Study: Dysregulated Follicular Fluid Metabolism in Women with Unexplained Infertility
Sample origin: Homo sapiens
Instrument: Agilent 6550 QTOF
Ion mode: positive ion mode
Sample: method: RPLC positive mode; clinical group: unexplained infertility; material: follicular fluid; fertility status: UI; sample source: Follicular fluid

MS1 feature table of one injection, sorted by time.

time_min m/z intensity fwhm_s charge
3.92 277.174 1.4e3 17 -
3.92 333.142 1.1e3 50 -
3.92 486.184 1.1e3 28 -
3.92 159.043 1.1e3 141 -
3.92 277.121 8.3e2 19 -
3.92 263.161 6.5e2 17 -
3.92 214.160 6.1e2 30 -
3.92 244.115 5.9e2 19 -
3.92 369.351 5.6e2 113 -
3.92 103.131 4.0e2 42 -
3.98 162.112 8.0e3 69 -
3.98 159.064 6.0e3 18 -
3.98 169.086 5.8e3 52 -
3.98 205.096 4.3e3 68 1
3.98 130.085 4.1e3 21 -
3.98 164.106 2.8e3 24 -
3.98 172.096 2.7e3 18 -
3.98 142.122 2.6e3 46 -
3.98 191.069 1.5e3 17 -
3.98 376.231 1.5e3 21 -
3.98 123.054 1.1e3 50 -
3.98 309.131 7.2e2 17 -
3.98 102.053 6.8e2 33 -
3.98 137.023 5.4e2 77 -
4.01 318.190 9.0e3 21 1
4.01 260.148 5.8e3 17 -
4.01 147.077 3.5e3 49 -
4.01 138.055 2.9e3 71 -
4.01 172.132 2.4e3 21 -
4.01 141.054 1.5e3 87 -
4.01 194.080 1.3e3 52 -
4.01 197.080 1.3e3 60 -
4.01 193.093 1.3e3 18 -
4.01 103.075 1.2e3 18 -
4.01 172.073 1.2e3 64 -
4.01 272.146 1.0e3 25 -
4.01 195.064 1.0e3 48 -
4.01 244.153 9.7e2 59 -
4.01 110.098 8.1e2 35 -
4.01 104.070 8.0e2 41 -
